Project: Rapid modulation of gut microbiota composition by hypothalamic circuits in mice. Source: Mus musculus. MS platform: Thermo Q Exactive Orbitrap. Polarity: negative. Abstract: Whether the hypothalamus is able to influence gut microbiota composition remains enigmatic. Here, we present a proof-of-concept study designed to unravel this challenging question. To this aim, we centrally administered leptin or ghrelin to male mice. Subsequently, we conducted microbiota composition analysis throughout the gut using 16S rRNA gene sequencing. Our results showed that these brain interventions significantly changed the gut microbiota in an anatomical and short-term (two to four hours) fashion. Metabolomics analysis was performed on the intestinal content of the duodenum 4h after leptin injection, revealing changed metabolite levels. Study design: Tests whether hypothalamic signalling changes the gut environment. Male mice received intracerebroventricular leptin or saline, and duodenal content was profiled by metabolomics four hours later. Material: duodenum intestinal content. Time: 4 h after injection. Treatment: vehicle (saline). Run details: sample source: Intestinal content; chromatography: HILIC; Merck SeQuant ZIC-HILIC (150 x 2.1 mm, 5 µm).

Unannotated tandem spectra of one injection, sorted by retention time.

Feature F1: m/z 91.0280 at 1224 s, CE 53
<peaks>
52.523  84%
55.350  92%
58.238  100%
84.019  99%
84.766  91%
</peaks>

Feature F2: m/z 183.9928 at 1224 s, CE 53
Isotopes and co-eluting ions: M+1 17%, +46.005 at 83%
<peaks>
57.976  30%
61.988  19%
68.996  100%
69.999  49%
113.991  15%
121.020  15%
171.916  12%
</peaks>

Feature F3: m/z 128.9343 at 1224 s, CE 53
<peaks>
84.944  100%
93.500  38%
123.185  39%
</peaks>

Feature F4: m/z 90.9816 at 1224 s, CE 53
<peaks>
66.447  96%
67.213  87%
85.127  100%
88.917  82%
</peaks>

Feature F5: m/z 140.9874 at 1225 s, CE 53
<peaks>
55.172  81%
60.544  78%
91.991  100%
125.043  84%
136.837  91%
</peaks>

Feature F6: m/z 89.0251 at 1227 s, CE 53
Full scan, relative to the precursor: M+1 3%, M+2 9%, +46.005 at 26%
<peaks>
57.539  2%
58.831  2%
58.884  2%
66.399  2%
67.053  2%
79.978  2%
89.025  100%
</peaks>

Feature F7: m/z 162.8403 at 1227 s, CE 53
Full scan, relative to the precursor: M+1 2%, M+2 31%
<peaks>
61.989  15%
79.990  6%
90.991  6%
91.990  6%
162.840  100%
</peaks>

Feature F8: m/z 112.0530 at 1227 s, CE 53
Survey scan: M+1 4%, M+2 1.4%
<peaks>
73.936  4%
88.001  4%
91.991  7%
112.053  100%
</peaks>

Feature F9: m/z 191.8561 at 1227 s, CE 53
<peaks>
50.074  4%
55.920  4%
61.988  100%
92.994  4%
145.864  17%
162.152  4%
163.874  11%
165.998  5%
</peaks>

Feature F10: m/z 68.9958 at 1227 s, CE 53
<peaks>
54.873  93%
55.090  99%
55.806  83%
60.211  100%
</peaks>

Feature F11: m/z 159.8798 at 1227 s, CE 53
<peaks>
61.988  100%
63.418  24%
63.590  25%
63.743  31%
88.603  35%
100.417  28%
102.624  30%
141.870  53%
147.595  43%
154.542  30%
159.879  43%
</peaks>

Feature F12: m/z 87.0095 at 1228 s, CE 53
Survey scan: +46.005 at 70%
<peaks>
51.402  75%
53.506  73%
54.939  85%
56.816  87%
66.576  100%
75.400  76%
75.721  96%
</peaks>

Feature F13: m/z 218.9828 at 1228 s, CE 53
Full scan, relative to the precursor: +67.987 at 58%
<peaks>
68.996  50%
89.025  47%
91.989  91%
91.994  54%
142.967  52%
154.948  100%
</peaks>

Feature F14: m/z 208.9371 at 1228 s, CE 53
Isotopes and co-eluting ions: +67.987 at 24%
<peaks>
55.026  11%
61.988  100%
67.072  11%
91.991  19%
127.927  11%
152.112  12%
</peaks>

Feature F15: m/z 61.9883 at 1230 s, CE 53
<peaks>
61.988  100%
</peaks>

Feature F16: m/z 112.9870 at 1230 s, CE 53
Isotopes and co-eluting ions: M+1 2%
<peaks>
68.996  100%
91.991  3%
96.066  2%
112.987  4%
</peaks>

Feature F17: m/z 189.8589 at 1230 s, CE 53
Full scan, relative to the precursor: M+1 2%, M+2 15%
<peaks>
61.988  100%
140.041  3%
143.867  64%
143.902  3%
161.877  45%
189.859  8%
</peaks>

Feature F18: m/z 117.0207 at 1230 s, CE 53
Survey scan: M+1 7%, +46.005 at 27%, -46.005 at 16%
<peaks>
58.503  19%
73.030  100%
79.808  24%
</peaks>

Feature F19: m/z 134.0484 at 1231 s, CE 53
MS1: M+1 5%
<peaks>
68.376  20%
107.038  53%
134.049  100%
</peaks>

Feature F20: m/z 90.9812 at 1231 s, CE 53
<peaks>
55.527  89%
59.240  100%
</peaks>

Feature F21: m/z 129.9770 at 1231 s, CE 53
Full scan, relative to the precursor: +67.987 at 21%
<peaks>
61.988  100%
63.946  3%
86.060  4%
91.993  5%
</peaks>

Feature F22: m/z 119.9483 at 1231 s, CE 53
<peaks>
51.492  6%
54.883  6%
61.988  100%
74.454  6%
95.900  8%
</peaks>

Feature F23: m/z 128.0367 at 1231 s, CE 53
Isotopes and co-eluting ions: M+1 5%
<peaks>
51.613  23%
62.960  25%
79.532  26%
84.944  100%
</peaks>

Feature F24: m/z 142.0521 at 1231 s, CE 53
<peaks>
50.928  72%
66.889  95%
74.072  82%
91.989  100%
</peaks>

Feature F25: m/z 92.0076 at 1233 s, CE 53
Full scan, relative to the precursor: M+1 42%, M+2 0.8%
<peaks>
51.035  71%
57.987  100%
66.053  85%
67.076  90%
68.924  99%
82.873  96%
83.007  89%
84.996  88%
</peaks>

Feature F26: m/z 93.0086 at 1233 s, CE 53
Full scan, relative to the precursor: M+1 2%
<peaks>
52.027  79%
66.887  100%
</peaks>

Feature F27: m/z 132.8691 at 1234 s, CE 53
<peaks>
68.996  76%
71.014  21%
97.940  15%
132.869  100%
</peaks>

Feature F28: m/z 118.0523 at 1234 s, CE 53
<peaks>
50.669  45%
53.947  41%
64.857  45%
74.025  100%
84.227  48%
91.993  54%
101.591  54%
</peaks>

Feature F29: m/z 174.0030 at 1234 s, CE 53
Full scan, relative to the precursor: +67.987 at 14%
<peaks>
61.988  100%
70.101  16%
128.037  20%
152.171  17%
</peaks>

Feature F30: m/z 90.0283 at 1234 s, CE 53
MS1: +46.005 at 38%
<peaks>
60.886  64%
65.004  69%
88.038  61%
90.028  100%
</peaks>

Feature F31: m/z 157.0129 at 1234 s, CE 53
<peaks>
74.900  42%
89.025  100%
91.990  56%
92.070  49%
100.877  52%
</peaks>

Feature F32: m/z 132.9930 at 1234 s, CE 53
<peaks>
52.457  24%
59.179  29%
68.268  29%
68.996  100%
112.987  35%
</peaks>

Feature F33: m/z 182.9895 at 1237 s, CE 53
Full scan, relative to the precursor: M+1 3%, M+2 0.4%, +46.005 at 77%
<peaks>
68.996  100%
112.987  23%
</peaks>

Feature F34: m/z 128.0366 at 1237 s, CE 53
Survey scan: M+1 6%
<peaks>
50.007  9%
54.043  10%
71.895  14%
91.113  12%
91.990  17%
96.977  11%
113.035  13%
128.037  100%
</peaks>

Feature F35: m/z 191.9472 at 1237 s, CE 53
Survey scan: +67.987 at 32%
<peaks>
61.988  100%
145.864  12%
150.973  4%
163.874  6%
</peaks>

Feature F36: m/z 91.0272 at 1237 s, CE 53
<peaks>
59.261  89%
66.172  100%
85.498  98%
</peaks>

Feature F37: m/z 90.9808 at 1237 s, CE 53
<peaks>
55.878  100%
56.673  100%
</peaks>

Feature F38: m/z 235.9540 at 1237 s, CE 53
<peaks>
61.988  100%
75.942  5%
91.982  7%
91.990  9%
122.944  7%
214.262  6%
</peaks>

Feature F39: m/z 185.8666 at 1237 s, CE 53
<peaks>
57.976  52%
61.988  100%
139.874  55%
157.884  60%
</peaks>

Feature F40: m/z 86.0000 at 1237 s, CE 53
<peaks>
67.937  38%
69.944  39%
73.987  33%
86.000  100%
</peaks>

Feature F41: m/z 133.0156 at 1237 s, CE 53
<peaks>
62.983  19%
68.996  100%
71.014  22%
91.989  23%
98.071  21%
</peaks>

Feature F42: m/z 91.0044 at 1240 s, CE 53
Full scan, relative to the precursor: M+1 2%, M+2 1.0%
<peaks>
56.692  82%
57.393  77%
57.973  97%
63.793  100%
86.719  97%
</peaks>

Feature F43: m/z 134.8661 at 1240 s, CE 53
<peaks>
65.015  41%
66.010  18%
89.025  20%
91.992  8%
92.026  100%
134.867  31%
</peaks>

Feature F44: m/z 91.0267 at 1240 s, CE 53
<peaks>
57.096  70%
59.207  70%
66.131  88%
71.241  79%
82.223  100%
86.710  97%
87.091  89%
</peaks>

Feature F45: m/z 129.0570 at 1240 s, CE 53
<peaks>
60.177  26%
71.230  22%
77.040  26%
84.944  100%
122.611  26%
</peaks>

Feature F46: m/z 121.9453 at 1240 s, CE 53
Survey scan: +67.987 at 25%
<peaks>
50.169  17%
51.273  15%
54.410  21%
55.053  17%
60.833  16%
61.988  100%
65.366  17%
77.702  18%
</peaks>

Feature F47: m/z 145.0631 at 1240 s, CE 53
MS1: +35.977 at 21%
<peaks>
53.933  50%
65.075  55%
81.018  64%
91.989  100%
91.993  97%
105.099  74%
</peaks>

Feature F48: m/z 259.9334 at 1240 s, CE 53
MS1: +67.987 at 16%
<peaks>
53.092  16%
61.988  100%
82.381  19%
83.468  21%
90.266  18%
91.534  20%
91.989  20%
93.447  17%
198.409  19%
224.003  19%
</peaks>

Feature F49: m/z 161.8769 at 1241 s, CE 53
<peaks>
54.075  76%
64.057  86%
80.937  83%
143.867  100%
</peaks>

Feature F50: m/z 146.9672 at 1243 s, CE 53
<peaks>
61.988  100%
</peaks>

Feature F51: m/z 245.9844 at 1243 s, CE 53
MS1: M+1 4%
<peaks>
54.839  2%
58.237  2%
61.988  100%
76.177  2%
81.632  2%
83.750  2%
176.447  2%
213.418  2%
216.262  3%
219.329  2%
</peaks>

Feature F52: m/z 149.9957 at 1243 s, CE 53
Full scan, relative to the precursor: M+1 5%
<peaks>
79.409  83%
79.424  74%
103.666  80%
134.261  87%
143.490  82%
149.996  100%
</peaks>

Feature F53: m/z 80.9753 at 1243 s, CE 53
<peaks>
55.380  100%
</peaks>

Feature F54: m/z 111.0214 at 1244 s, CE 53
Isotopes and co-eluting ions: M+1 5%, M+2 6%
<peaks>
56.395  28%
59.261  20%
59.469  19%
62.310  24%
67.443  21%
78.959  55%
91.993  35%
94.411  25%
111.022  100%
</peaks>

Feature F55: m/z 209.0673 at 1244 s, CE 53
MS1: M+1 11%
<peaks>
55.946  9%
61.988  100%
91.990  28%
119.150  11%
194.997  10%
195.053  12%
</peaks>

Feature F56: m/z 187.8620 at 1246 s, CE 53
<peaks>
61.988  100%
141.869  64%
159.880  41%
187.862  6%
</peaks>

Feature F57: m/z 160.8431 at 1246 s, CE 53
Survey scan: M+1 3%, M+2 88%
<peaks>
60.914  3%
80.044  4%
122.068  4%
160.843  100%
</peaks>

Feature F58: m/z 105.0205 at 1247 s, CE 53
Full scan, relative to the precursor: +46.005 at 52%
<peaks>
59.014  100%
75.920  9%
90.919  10%
91.990  22%
</peaks>

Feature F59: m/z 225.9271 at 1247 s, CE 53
<peaks>
61.988  100%
64.609  6%
106.721  9%
124.666  8%
</peaks>

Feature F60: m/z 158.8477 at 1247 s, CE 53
<peaks>
51.954  49%
58.018  52%
91.992  65%
148.141  58%
158.848  100%
</peaks>

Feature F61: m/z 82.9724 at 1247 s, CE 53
<peaks>
50.152  82%
56.340  80%
65.627  87%
71.775  100%
76.024  91%
</peaks>

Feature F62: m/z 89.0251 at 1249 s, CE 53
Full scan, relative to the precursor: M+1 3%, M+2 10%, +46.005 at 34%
<peaks>
53.463  2%
53.987  2%
58.637  2%
62.678  2%
69.765  2%
71.014  3%
80.804  2%
89.025  100%
</peaks>

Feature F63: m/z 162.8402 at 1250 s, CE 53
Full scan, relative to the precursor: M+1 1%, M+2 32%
<peaks>
61.988  9%
77.919  4%
91.991  7%
162.841  100%
</peaks>

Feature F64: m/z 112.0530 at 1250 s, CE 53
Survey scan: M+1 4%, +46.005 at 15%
<peaks>
69.010  5%
81.011  4%
91.991  6%
101.025  4%
112.053  100%
</peaks>

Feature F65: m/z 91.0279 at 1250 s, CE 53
<peaks>
70.280  98%
82.202  88%
82.526  100%
</peaks>

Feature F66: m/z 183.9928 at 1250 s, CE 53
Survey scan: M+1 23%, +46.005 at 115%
<peaks>
57.976  30%
68.996  100%
69.999  45%
90.903  11%
113.990  14%
</peaks>

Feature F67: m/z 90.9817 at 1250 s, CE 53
<peaks>
50.854  69%
58.408  71%
62.786  67%
81.467  87%
84.698  100%
</peaks>

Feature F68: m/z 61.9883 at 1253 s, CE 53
<peaks>
61.988  100%
</peaks>

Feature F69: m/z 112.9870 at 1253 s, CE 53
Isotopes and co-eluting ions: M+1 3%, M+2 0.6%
<peaks>
68.996  100%
91.991  3%
112.987  4%
</peaks>

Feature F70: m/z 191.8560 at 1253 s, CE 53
<peaks>
145.864  100%
163.874  36%
191.856  13%
</peaks>

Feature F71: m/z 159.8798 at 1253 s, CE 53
<peaks>
50.510  19%
51.085  19%
56.401  22%
61.988  100%
102.579  22%
141.870  93%
159.880  85%
</peaks>

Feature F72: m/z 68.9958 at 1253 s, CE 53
<peaks>
50.649  84%
53.256  86%
61.378  87%
65.401  100%
</peaks>

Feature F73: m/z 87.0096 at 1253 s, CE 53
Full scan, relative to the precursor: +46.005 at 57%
<peaks>
56.854  68%
69.096  100%
78.729  80%
</peaks>

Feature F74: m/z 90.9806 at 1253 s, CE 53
<peaks>
50.059  78%
55.030  89%
62.851  80%
69.317  100%
72.467  82%
74.019  93%
</peaks>

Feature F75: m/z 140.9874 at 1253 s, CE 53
<peaks>
91.989  93%
91.994  100%
105.847  85%
118.901  84%
</peaks>

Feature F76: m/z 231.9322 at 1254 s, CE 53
<peaks>
61.988  100%
91.991  52%
92.075  24%
200.240  27%
</peaks>

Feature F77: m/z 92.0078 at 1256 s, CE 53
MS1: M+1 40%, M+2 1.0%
<peaks>
67.208  97%
72.066  94%
78.403  90%
78.453  93%
88.223  100%
</peaks>

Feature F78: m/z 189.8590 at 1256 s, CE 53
<peaks>
61.988  100%
143.867  62%
161.877  37%
189.859  4%
</peaks>

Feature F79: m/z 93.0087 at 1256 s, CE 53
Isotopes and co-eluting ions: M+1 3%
<peaks>
56.886  92%
57.430  98%
59.672  100%
73.014  100%
</peaks>

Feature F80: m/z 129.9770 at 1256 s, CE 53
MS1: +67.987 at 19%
<peaks>
56.980  3%
61.988  100%
63.977  3%
63.983  3%
110.132  4%
</peaks>

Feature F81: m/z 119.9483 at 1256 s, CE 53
<peaks>
61.957  7%
61.988  100%
76.059  6%
86.872  7%
92.092  5%
108.097  7%
</peaks>

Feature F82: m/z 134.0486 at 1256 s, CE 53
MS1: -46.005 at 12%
<peaks>
57.945  17%
63.051  15%
91.990  20%
107.038  30%
134.049  100%
</peaks>

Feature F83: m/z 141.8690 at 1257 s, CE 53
<peaks>
69.579  73%
88.924  80%
93.007  77%
96.031  100%
120.520  75%
</peaks>

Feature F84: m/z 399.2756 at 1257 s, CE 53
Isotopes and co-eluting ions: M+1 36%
<peaks>
52.593  23%
56.839  27%
56.922  26%
57.514  22%
64.365  26%
71.127  29%
72.966  24%
91.992  100%
94.716  28%
104.259  26%
105.277  34%
142.288  30%
</peaks>

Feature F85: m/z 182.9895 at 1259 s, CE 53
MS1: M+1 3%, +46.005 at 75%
<peaks>
68.996  100%
112.987  23%
</peaks>

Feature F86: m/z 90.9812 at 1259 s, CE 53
<peaks>
51.342  83%
51.529  90%
57.167  84%
57.279  75%
64.049  100%
70.369  95%
</peaks>

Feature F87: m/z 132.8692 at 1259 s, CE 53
<peaks>
50.234  14%
63.727  16%
68.996  57%
69.413  15%
78.137  15%
90.797  16%
115.005  27%
132.869  100%
</peaks>

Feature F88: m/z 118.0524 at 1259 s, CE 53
<peaks>
53.003  26%
72.009  56%
74.025  100%
87.031  30%
91.992  30%
118.053  38%
</peaks>

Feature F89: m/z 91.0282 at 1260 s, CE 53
<peaks>
54.477  92%
55.537  86%
55.611  100%
78.304  98%
</peaks>

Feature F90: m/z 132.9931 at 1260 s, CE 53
<peaks>
68.996  100%
91.991  25%
93.040  28%
107.866  28%
</peaks>

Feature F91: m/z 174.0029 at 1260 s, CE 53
<peaks>
61.988  100%
91.990  16%
117.992  14%
128.037  18%
</peaks>
